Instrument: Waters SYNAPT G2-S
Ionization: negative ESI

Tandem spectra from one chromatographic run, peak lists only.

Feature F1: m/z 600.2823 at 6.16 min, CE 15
96.9600 / 0.073
600.2823 / 1.000

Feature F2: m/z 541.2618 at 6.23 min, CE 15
85.0292 / 0.006
113.0243 / 0.016
275.2008 / 0.014
335.2222 / 0.022
336.2242 / 0.007
510.2400 / 0.006
541.2625 / 1.000

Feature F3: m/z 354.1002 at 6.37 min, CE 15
108.0241 / 0.011
109.0309 / 0.021
122.0370 / 0.080
125.0250 / 0.011
126.0924 / 0.014
135.0447 / 0.155
145.0313 / 0.011
147.0445 / 0.028
150.0649 / 0.012
159.0448 / 0.038
160.0477 / 0.019
161.0521 / 0.018
173.0582 / 0.013
187.0397 / 0.011
191.0720 / 0.062
216.8059 / 0.012
230.1153 / 0.011
272.1295 / 0.081
273.1324 / 0.183
274.1432 / 0.125
275.1446 / 0.042
276.1600 / 1.000
277.1626 / 0.141
277.1884 / 0.015
339.1780 / 0.018
354.0994 / 0.039

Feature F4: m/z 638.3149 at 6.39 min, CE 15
110.9548 / 0.692
113.0238 / 0.368
116.9301 / 1.000
117.9276 / 0.692
142.9444 / 0.386
170.9586 / 0.333
171.9414 / 0.370
180.9826 / 0.305
182.9372 / 0.897
184.9570 / 0.323
196.9537 / 0.386
197.9289 / 0.305
229.9409 / 0.413
230.9855 / 0.386
272.1251 / 0.395
274.9457 / 0.431
319.1703 / 0.467
382.1076 / 0.333
389.0755 / 0.503
389.1230 / 0.315
462.2900 / 0.386
464.2992 / 0.809
501.1032 / 0.359
540.2496 / 0.575
541.1498 / 0.440
596.1714 / 0.350
606.1433 / 0.315
638.3170 / 0.691

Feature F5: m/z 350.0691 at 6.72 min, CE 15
117.0350 / 0.011
131.0477 / 0.010
135.0448 / 0.093
145.0300 / 0.051
146.0359 / 0.027
147.0399 / 0.014
159.0449 / 0.264
160.0479 / 0.030
160.0527 / 0.033
161.0612 / 0.011
179.8304 / 0.010
187.0396 / 0.073
188.0453 / 0.024
191.0709 / 0.045
218.9612 / 0.010
270.1129 / 1.000
271.1157 / 0.171
272.1284 / 0.197
273.1322 / 0.023
274.1440 / 0.258
350.0675 / 0.039

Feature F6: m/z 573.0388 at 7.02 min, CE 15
71.0130 / 0.559
85.0302 / 0.624
148.9135 / 0.491
189.9723 / 0.661
207.1381 / 0.576
220.9216 / 0.661
231.0695 / 0.932
241.1424 / 0.593
251.1295 / 1.000
252.9098 / 0.593
257.1902 / 0.525
261.3300 / 0.508
294.8773 / 0.661
305.1732 / 0.491
325.0754 / 0.475
345.1640 / 0.576
371.0971 / 0.627
440.2004 / 0.796
446.2572 / 0.475
496.2709 / 0.898
505.1393 / 0.525
506.2209 / 0.559
507.2442 / 0.898
507.3231 / 0.813
508.2283 / 0.729
509.2554 / 0.576
509.2798 / 0.627
526.6766 / 0.627

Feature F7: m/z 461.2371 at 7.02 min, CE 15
74.0248 / 0.038
95.0126 / 0.034
113.0242 / 0.238
150.1045 / 0.115
151.0404 / 0.051
173.0935 / 0.307
191.1046 / 0.139
213.1301 / 0.034
245.1155 / 1.000
269.2057 / 0.039
285.1900 / 0.068
285.2094 / 0.171
286.2110 / 0.035
287.1686 / 0.090
287.2233 / 0.149
289.1057 / 0.223
309.1425 / 0.034
345.1650 / 0.052
351.2324 / 0.049
358.2124 / 0.040
393.1659 / 0.041
397.2204 / 0.034
399.6591 / 0.049
402.2955 / 0.048
405.2673 / 0.035
415.2138 / 0.153
416.2186 / 0.079
461.2326 / 0.257

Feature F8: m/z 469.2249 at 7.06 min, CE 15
87.0103 / 0.014
96.9602 / 0.509
98.9577 / 0.023
113.0252 / 0.026
130.0871 / 0.011
178.0636 / 0.015
196.0563 / 0.012
199.1200 / 0.012
213.1270 / 0.011
225.1488 / 0.014
227.1540 / 0.015
245.1123 / 0.023
276.0568 / 0.033
279.0652 / 0.012
283.2334 / 0.012
291.1129 / 0.014
294.2204 / 0.019
295.1908 / 0.066
297.2034 / 0.012
305.7691 / 0.018
359.2384 / 0.015
367.7699 / 0.017
369.2719 / 0.011
402.4268 / 0.018
443.2649 / 0.011
454.8558 / 0.016
457.1269 / 0.017
469.2244 / 1.000

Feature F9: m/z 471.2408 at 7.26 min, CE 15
96.9601 / 0.055
471.2410 / 1.000

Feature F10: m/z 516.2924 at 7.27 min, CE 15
113.0227 / 0.049
114.0266 / 0.051
114.0920 / 0.051
175.0746 / 0.062
291.1362 / 0.074
293.1523 / 0.057
297.1832 / 0.055
299.1646 / 0.054
300.2029 / 0.044
320.1100 / 0.041
322.2697 / 0.062
341.1729 / 0.165
341.2598 / 0.047
341.7939 / 0.052
342.1761 / 0.059
342.2655 / 0.045
343.1035 / 0.050
343.2857 / 0.049
355.2604 / 0.042
383.2460 / 0.039
404.3147 / 0.040
448.3065 / 0.693
449.3059 / 0.308
458.1801 / 0.040
471.2405 / 1.000
472.2426 / 0.189
473.3167 / 0.047
516.2939 / 0.273

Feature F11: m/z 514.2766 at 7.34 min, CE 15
74.0250 / 0.014
325.2545 / 0.011
402.2997 / 0.028
403.3044 / 0.014
446.2904 / 1.000
447.2936 / 0.278
448.2966 / 0.081
468.2700 / 0.013
468.2774 / 0.018
514.2769 / 0.287

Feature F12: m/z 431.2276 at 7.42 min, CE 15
96.9574 / 0.482
113.0247 / 1.000
143.0506 / 0.373
157.0528 / 0.264
164.9495 / 0.236
179.1437 / 0.291
216.0798 / 0.218
220.1125 / 0.236
221.1533 / 0.291
228.2495 / 0.227
241.1760 / 0.300
249.1077 / 0.391
255.2030 / 0.406
257.2071 / 0.518
266.1908 / 0.236
272.1700 / 0.255
274.8850 / 0.273
286.1180 / 0.236
287.1959 / 0.318
295.1888 / 0.354
307.3782 / 0.354
362.1990 / 0.391
363.1413 / 0.573
363.2204 / 0.273
387.2509 / 0.236
396.3872 / 0.273
418.0704 / 0.273
431.2276 / 0.464

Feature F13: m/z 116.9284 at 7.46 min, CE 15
99.9263 / 1.000
114.1239 / 0.136
116.9270 / 0.417

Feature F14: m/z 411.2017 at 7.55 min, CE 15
51.0177 / 0.444
71.0134 / 0.365
138.9075 / 0.311
147.9899 / 0.240
164.0690 / 0.351
165.1292 / 0.378
168.8901 / 0.257
172.8790 / 0.324
172.8876 / 0.365
183.0125 / 0.311
192.1133 / 0.270
195.0932 / 0.365
204.0361 / 0.216
206.8988 / 0.311
230.8928 / 0.459
249.2274 / 0.365
252.1229 / 0.473
267.0904 / 0.392
273.1474 / 0.365
285.0850 / 0.297
308.2932 / 0.284
327.1559 / 0.257
345.1902 / 0.216
347.2037 / 0.662
364.1377 / 0.230
365.2121 / 0.203
396.2495 / 1.000

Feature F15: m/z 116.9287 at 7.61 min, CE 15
99.9254 / 1.000
101.1520 / 0.108
101.9302 / 0.108
113.0734 / 0.068

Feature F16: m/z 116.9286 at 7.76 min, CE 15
99.9250 / 1.000
99.9303 / 0.200
100.1208 / 0.132
100.9264 / 0.076
116.9294 / 0.452

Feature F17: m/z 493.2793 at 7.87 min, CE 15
92.0227 / 0.044
96.9682 / 0.035
113.0244 / 0.053
114.9315 / 0.033
176.0307 / 0.030
207.8993 / 0.035
220.9998 / 0.048
227.1319 / 0.036
234.8594 / 0.035
236.8436 / 0.053
238.2871 / 0.028
290.1776 / 0.048
293.1832 / 0.048
300.8124 / 0.038
320.0616 / 0.030
365.2627 / 0.087
369.0053 / 0.031
397.2198 / 0.043
405.0628 / 0.043
405.1485 / 0.036
426.0963 / 0.031
427.2329 / 0.038
428.9850 / 0.038
449.1530 / 0.056
451.1572 / 0.033
453.1560 / 0.040
457.1997 / 0.069
493.2804 / 1.000

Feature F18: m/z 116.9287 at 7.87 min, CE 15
75.0902 / 0.239
99.9243 / 0.435
99.9280 / 0.162
116.9309 / 1.000

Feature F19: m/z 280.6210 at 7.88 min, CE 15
79.9577 / 0.032
96.9603 / 0.042
98.9550 / 0.034
106.9817 / 0.032
108.9898 / 0.044
121.0284 / 0.074
151.9211 / 0.028
161.9064 / 0.066
178.0528 / 0.030
198.8590 / 0.042
207.0810 / 0.030
218.8298 / 0.036
237.0353 / 0.044
243.8225 / 0.032
247.8183 / 0.060
251.0436 / 0.168
251.0493 / 0.101
252.0561 / 0.030
257.0730 / 0.058
267.0788 / 1.000
267.1165 / 0.036
267.7728 / 0.046
268.0852 / 0.211

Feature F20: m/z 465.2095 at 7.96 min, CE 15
117.0197 / 0.133
124.1180 / 0.127
138.9104 / 0.139
149.0566 / 0.095
149.9854 / 0.127
150.9125 / 0.133
162.9954 / 0.108
167.0620 / 0.165
175.1080 / 0.251
175.1139 / 0.120
200.2565 / 0.228
203.8409 / 0.190
223.1738 / 0.184
235.1714 / 0.120
252.9240 / 0.114
293.1309 / 0.158
295.0834 / 0.127
325.1491 / 0.108
339.8103 / 0.158
397.1684 / 0.254
397.2168 / 0.477
397.2252 / 1.000
398.2273 / 0.399
422.0045 / 0.158
423.2469 / 0.101
432.4043 / 0.209
444.7096 / 0.127
456.0037 / 0.190

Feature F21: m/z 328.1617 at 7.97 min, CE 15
98.9657 / 0.151
102.9374 / 0.237
119.0515 / 0.204
120.0519 / 0.109
120.0559 / 0.235
131.9050 / 0.258
133.9060 / 0.151
134.0503 / 0.212
135.0468 / 0.538
183.0209 / 0.322
184.0120 / 0.161
185.0063 / 1.000
185.0190 / 0.215
188.0144 / 0.376
199.0069 / 0.193
212.0033 / 0.183
263.1674 / 0.247
270.2083 / 0.161

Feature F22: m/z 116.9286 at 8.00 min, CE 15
99.9218 / 0.130
99.9263 / 1.000
116.9283 / 0.265

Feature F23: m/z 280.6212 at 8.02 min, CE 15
96.9598 / 1.000
189.1912 / 0.710
223.1025 / 0.871
237.1487 / 0.677
250.0393 / 0.613
268.0743 / 0.379
268.0796 / 0.989
268.0880 / 0.516

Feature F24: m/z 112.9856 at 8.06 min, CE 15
81.3971 / 0.300
99.9251 / 1.000

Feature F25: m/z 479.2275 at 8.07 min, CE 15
83.0125 / 0.262
138.9113 / 0.188
146.9386 / 0.299
148.0883 / 0.400
148.9019 / 0.238
193.0341 / 0.350
193.0746 / 0.238
196.8668 / 0.238
224.0693 / 0.225
233.8199 / 0.238
237.1837 / 0.275
255.2352 / 0.200
259.1965 / 0.462
259.2069 / 0.425
292.8351 / 0.225
298.1641 / 1.000
299.1956 / 0.188
303.1880 / 0.688
303.1997 / 0.188
305.1657 / 0.438
305.3445 / 0.238
314.0634 / 0.238
331.2510 / 0.225
354.9524 / 0.188
368.3000 / 0.225
399.7144 / 0.775
432.1622 / 0.438
479.2281 / 0.225

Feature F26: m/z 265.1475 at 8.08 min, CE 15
70.0049 / 0.231
99.9265 / 0.084
143.0609 / 0.098
154.8936 / 0.071
159.8947 / 0.098
166.8694 / 0.107
179.0380 / 0.084
235.0775 / 0.084
237.9438 / 0.084
251.0522 / 0.067
265.1453 / 1.000

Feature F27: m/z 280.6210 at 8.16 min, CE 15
96.9607 / 0.622
130.0849 / 0.648
149.0092 / 0.892
150.9000 / 0.487
159.8911 / 0.487
183.1036 / 0.676
197.1183 / 0.406
198.9000 / 0.406
216.1217 / 0.541
217.1674 / 1.000
237.1879 / 0.919
253.0565 / 0.406

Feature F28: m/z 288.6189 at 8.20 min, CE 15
96.9586 / 0.729
96.9636 / 1.000
138.9077 / 0.449
159.8925 / 0.514
175.0409 / 0.514
176.0708 / 0.459
209.9758 / 0.595
264.9933 / 0.784

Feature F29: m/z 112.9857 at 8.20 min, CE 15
99.9252 / 1.000

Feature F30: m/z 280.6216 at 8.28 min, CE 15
115.8483 / 0.294
130.0870 / 0.588
146.9146 / 0.294
147.0681 / 0.471
159.8906 / 1.000
176.9725 / 0.516
176.9788 / 0.510
197.0298 / 0.294
198.8951 / 0.314
210.9607 / 0.314
212.0445 / 0.372
239.2077 / 0.451
243.8787 / 0.608
265.2318 / 0.882
268.0741 / 0.294
269.0835 / 0.921
277.1589 / 0.372
